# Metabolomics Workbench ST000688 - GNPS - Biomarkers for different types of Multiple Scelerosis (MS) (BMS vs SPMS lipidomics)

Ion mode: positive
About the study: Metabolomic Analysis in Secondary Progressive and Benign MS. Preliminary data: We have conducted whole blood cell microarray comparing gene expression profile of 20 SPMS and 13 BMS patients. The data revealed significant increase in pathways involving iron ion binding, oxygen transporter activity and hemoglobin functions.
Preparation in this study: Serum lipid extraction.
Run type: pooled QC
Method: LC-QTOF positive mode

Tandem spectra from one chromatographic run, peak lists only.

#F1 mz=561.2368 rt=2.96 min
strong (>30%): 561.2341
weak (<5%): 209.1479 321.2753 356.3298 427.3618 479.1993 479.2508 502.2971 525.4620 543.4758

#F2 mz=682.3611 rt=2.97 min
strong (>30%): 682.3565
medium (5-30%): 581.2627 622.2558 637.3047
weak (<5%): 88.1168 184.0692

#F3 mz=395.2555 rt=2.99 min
strong (>30%): 395.2613
medium (5-30%): 321.2078 335.2252 345.2999
weak (<5%): 133.0618 195.1218 335.2938 359.3339 377.3444 378.3324

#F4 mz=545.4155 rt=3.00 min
strong (>30%): 435.1697 545.4160
medium (5-30%): 183.0404 229.0004 321.2388 379.1057
weak (<5%): 247.1630 273.1845 361.0937 527.4092

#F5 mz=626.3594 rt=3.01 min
strong (>30%): 626.3589
medium (5-30%): 88.1125 433.3701 609.3931
weak (<5%): 167.0704 343.1031 608.5015

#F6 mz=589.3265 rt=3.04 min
strong (>30%): 59.0627 589.3253
weak (<5%): 59.0904 119.0851 531.2670 571.4207 587.4526

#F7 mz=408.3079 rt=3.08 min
strong (>30%): 221.1743 250.1772 408.3097
medium (5-30%): 81.0201 195.1232 206.1513 266.1713 362.3019 391.3452 406.2914

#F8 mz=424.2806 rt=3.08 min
strong (>30%): 237.1482 323.2260 341.2356 424.2813
medium (5-30%): 239.1497 266.1521 359.2464 389.3412 407.3359 422.2676

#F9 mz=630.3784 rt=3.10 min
strong (>30%): 531.2742 630.3838
medium (5-30%): 100.1134 119.0849 263.1296 339.2525
weak (<5%): 307.1168 518.9829 612.4451 619.4819

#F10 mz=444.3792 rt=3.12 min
strong (>30%): 311.2935 324.2282 342.2379
medium (5-30%): 59.0628 310.2114 323.2237 341.2359 384.2841
weak (<5%): 309.2094 384.2482

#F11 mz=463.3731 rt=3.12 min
strong (>30%): 463.3745
medium (5-30%): 405.2300
weak (<5%): 300.2646 342.0187 417.3646 423.2360 427.3593 428.3139 445.3659 445.4023

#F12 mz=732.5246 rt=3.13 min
strong (>30%): 732.5278
medium (5-30%): 177.0898 184.0728 672.5131
weak (<5%): 133.0641 133.0887 547.3138 672.3851 673.3988 673.4220

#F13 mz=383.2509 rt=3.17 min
strong (>30%): 323.2251 341.2355 383.2534
weak (<5%): 301.1414 359.2463

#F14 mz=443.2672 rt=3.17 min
strong (>30%): 323.2247 341.2356 443.2660
medium (5-30%): 309.2088 327.2195 383.2456 383.2804
weak (<5%): 359.2457 401.2572 401.2949

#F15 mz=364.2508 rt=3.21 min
strong (>30%): 323.2249 329.2956 341.2358 347.3058
medium (5-30%): 254.2581 255.2588 273.2689 327.2886 328.2915 359.2473

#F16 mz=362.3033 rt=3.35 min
strong (>30%): 327.2890 345.2991 362.3033
medium (5-30%): 253.2514 271.2637
weak (<5%): 57.0714 71.0868 85.1016 95.0866 109.1017

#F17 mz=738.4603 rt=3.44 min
strong (>30%): 738.4583
medium (5-30%): 102.1275
weak (<5%): 102.0913 555.4006 637.3405 638.3460 639.3458 678.4006 679.3911 736.0958

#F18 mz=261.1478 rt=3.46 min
strong (>30%): 98.9753 159.0310
medium (5-30%): 99.9775 116.9857 140.0008 141.0166 146.1024 158.9960 160.0334 201.0613

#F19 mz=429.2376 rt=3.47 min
strong (>30%): 429.2416
medium (5-30%): 88.1125 165.0897
weak (<5%): 89.1191 95.0866 191.1091 309.2789 310.2762 411.3126 411.3341

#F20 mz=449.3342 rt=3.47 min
strong (>30%): 59.0626
medium (5-30%): 431.3579 431.3839 432.3551
weak (<5%): 95.0860 151.1460 389.2509

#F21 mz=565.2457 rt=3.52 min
strong (>30%): 509.1861 565.2452
medium (5-30%): 215.1462 223.0504 279.1141 453.1202 529.5035 547.4251
weak (<5%): 59.0633 227.0788

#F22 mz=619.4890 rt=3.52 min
strong (>30%): 619.4879
medium (5-30%): 184.0723 339.2501
weak (<5%): 88.1117 89.1157 525.8974 531.2716 542.9268 601.4689 617.5077

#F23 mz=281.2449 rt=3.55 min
strong (>30%): 149.0222 150.0258 151.0275
medium (5-30%): 147.1179 207.0889 263.2374 281.2458
weak (<5%): 121.0286 123.0334 206.0879

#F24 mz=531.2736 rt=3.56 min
strong (>30%): 119.0847 531.2735
medium (5-30%): 133.0635 397.2001
weak (<5%): 117.0669 235.1500 243.0992 279.1215 307.1170 411.1774

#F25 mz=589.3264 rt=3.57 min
strong (>30%): 589.3257
medium (5-30%): 59.0616
weak (<5%): 119.0832 529.2385 553.4076 571.3732 587.3011

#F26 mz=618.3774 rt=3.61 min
strong (>30%): 88.1127 618.3780
medium (5-30%): 531.2727
weak (<5%): 119.0855 340.2466 359.1678 441.3228 558.0310 583.3869 600.5052

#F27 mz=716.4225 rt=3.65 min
strong (>30%): 675.2593 716.4175
medium (5-30%): 498.2605 671.3462
weak (<5%): 184.0717 280.0903 407.1374 431.2255 656.3060 681.4908

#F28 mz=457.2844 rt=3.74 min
strong (>30%): 323.2249 341.2350 401.2242 457.2837
medium (5-30%): 289.0976 337.2373 345.1597 355.2575 397.2882 415.3021

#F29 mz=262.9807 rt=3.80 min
strong (>30%): 104.9921 143.0545 203.1169 262.9803
medium (5-30%): 101.0075 101.9488 142.9734 161.0656 180.9789 203.0775

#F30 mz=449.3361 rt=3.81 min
strong (>30%): 59.0626 449.3339
medium (5-30%): 389.3525 417.3319 431.3529
weak (<5%): 139.0757 184.0793 305.2515 389.3053 431.3960

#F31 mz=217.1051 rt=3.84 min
strong (>30%): 217.1042
medium (5-30%): 54.9846 98.9764 157.0148
weak (<5%): 55.0563 56.9659 113.0559 127.0778 173.0839 175.0315

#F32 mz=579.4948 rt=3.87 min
strong (>30%): 301.1406 561.4869 579.4978
medium (5-30%): 403.3524 415.3535 431.3779 519.4164 523.1959 543.4811
weak (<5%): 467.1428

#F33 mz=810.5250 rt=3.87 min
strong (>30%): 810.5240
medium (5-30%): 184.0719 627.4562 751.4515
weak (<5%): 86.1006 625.2452 627.5203 750.6897 752.5615 793.5330

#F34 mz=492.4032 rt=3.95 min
strong (>30%): 102.1276 363.1714 419.2322 475.2958 492.4030
medium (5-30%): 251.0460 307.1106 433.2706
weak (<5%): 100.1109 149.0258

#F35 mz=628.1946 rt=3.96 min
strong (>30%): 223.0630 355.0689 371.1003 445.1176 628.1940
medium (5-30%): 266.9992 281.0497 297.0808 341.0177 429.0887

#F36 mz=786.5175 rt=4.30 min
strong (>30%): 184.0726 786.5153
medium (5-30%): 59.0626
weak (<5%): 396.2928 645.4961 701.3981 726.3923 751.5175 768.5473 784.0933

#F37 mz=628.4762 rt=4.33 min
strong (>30%): 177.0899 628.4767
medium (5-30%): 415.2305 569.3569
weak (<5%): 104.1067 119.0840 133.0649 133.0833 611.4312 611.4766

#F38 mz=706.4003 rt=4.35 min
strong (>30%): 706.3975
medium (5-30%): 88.1127 184.0717 415.2968 689.5449
weak (<5%): 60.0864 345.1531 414.3031 664.2586 689.4307

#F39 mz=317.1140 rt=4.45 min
strong (>30%): 256.9644 274.9749 317.1183
medium (5-30%): 98.9764 128.9577 292.9853 298.8910
weak (<5%): 214.9632 258.9885 275.0094

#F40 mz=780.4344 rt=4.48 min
strong (>30%): 780.4335
medium (5-30%): 184.0714 597.4811 721.4763
weak (<5%): 146.9806 575.4977 636.4397 639.4967 695.5068 721.5131

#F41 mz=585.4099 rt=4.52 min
strong (>30%): 585.4125
medium (5-30%): 177.0899 178.0930
weak (<5%): 133.0640 305.2671 371.2104 372.2136 567.4334 568.4511 583.5643

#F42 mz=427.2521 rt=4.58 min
strong (>30%): 427.2509
medium (5-30%): 164.9848 178.9998 180.9789 194.9944 247.0622
weak (<5%): 147.1174 261.0777 263.0565 265.0751

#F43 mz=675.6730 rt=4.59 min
strong (>30%): 184.0728 185.0764
medium (5-30%): 186.0780 338.3411
weak (<5%): 124.9982 303.3018 321.3145 657.5242 673.3610

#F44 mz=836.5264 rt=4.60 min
strong (>30%): 836.5367
medium (5-30%): 653.4729 777.4687
weak (<5%): 184.0721 219.1770 594.2894 651.5264 696.5056 776.2584 819.4908

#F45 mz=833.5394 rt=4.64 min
strong (>30%): 833.5402
medium (5-30%): 219.1737 417.1590 592.2632 648.3251 704.3883 770.5072
weak (<5%): 498.2229 760.4517 815.5688

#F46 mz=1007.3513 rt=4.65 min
strong (>30%): 895.2320 1007.3567
medium (5-30%): 951.2969
weak (<5%): 479.0788 643.2921

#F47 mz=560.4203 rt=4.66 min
strong (>30%): 88.1123 560.4216
medium (5-30%): 542.4578
weak (<5%): 165.0917 383.3258 397.2992 476.3826 525.3728 525.8923 526.8994

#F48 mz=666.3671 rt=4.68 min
strong (>30%): 621.3099 666.3676
medium (5-30%): 509.1847 565.2463
weak (<5%): 223.0511 271.2049 279.1135 335.1769 433.1541 453.1214

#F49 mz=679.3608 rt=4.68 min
strong (>30%): 679.3630
medium (5-30%): 59.0625 621.3077
weak (<5%): 279.1142 453.1220 509.1839 565.2474 677.1816

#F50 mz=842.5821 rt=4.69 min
strong (>30%): 842.5897
medium (5-30%): 184.0726 824.5784
weak (<5%): 742.4933 824.4756 839.8699

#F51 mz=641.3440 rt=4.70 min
strong (>30%): 624.3192
medium (5-30%): 511.1909 512.1938 567.2532 568.2557 641.3459
weak (<5%): 455.1277 456.1297 510.1865 623.3174

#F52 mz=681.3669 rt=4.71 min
strong (>30%): 509.1845 565.2471 621.3090
medium (5-30%): 215.1428 223.0517 271.2056 279.1144 335.1771 453.1225 681.3710

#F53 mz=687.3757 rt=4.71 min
strong (>30%): 627.3166 645.3279 646.2987
medium (5-30%): 223.0527 279.1166 453.1236 509.1869 565.2504 687.3728
weak (<5%): 397.0622

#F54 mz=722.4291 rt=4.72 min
strong (>30%): 621.3099 722.4241
medium (5-30%): 102.1284 509.1850 565.2466
weak (<5%): 271.2050 279.1138 335.1772 433.1536 453.1221

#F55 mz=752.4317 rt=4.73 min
strong (>30%): 132.1380 621.3120 752.4363
medium (5-30%): 184.0718 611.4658
weak (<5%): 185.0795 227.2025 433.1539 509.1871 643.2914

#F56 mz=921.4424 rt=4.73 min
strong (>30%): 643.2908 921.4432
medium (5-30%): 301.1399
weak (<5%): 301.1169 621.3060 861.2199 861.2755 861.3066 877.3104 879.2930

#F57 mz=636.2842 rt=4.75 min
strong (>30%): 223.0527 434.1583 435.1614 454.1256 511.1925 623.3186
medium (5-30%): 224.0554 280.1171 281.1220 455.1302

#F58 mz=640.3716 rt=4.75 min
strong (>30%): 623.3162
medium (5-30%): 454.1264 455.1294 510.1892 511.1917 566.2512 567.2545 622.3138
weak (<5%): 280.1183 336.1809

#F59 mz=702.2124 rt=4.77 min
strong (>30%): 355.0699 371.1018 429.0878 445.1193 644.2952 702.2120
medium (5-30%): 223.0639 281.0503 297.0826 341.0178

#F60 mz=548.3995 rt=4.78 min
strong (>30%): 548.4063
medium (5-30%): 376.3932 394.4030 530.3978
weak (<5%): 119.0884 474.3814 505.3672 513.4371 531.4251 546.6910
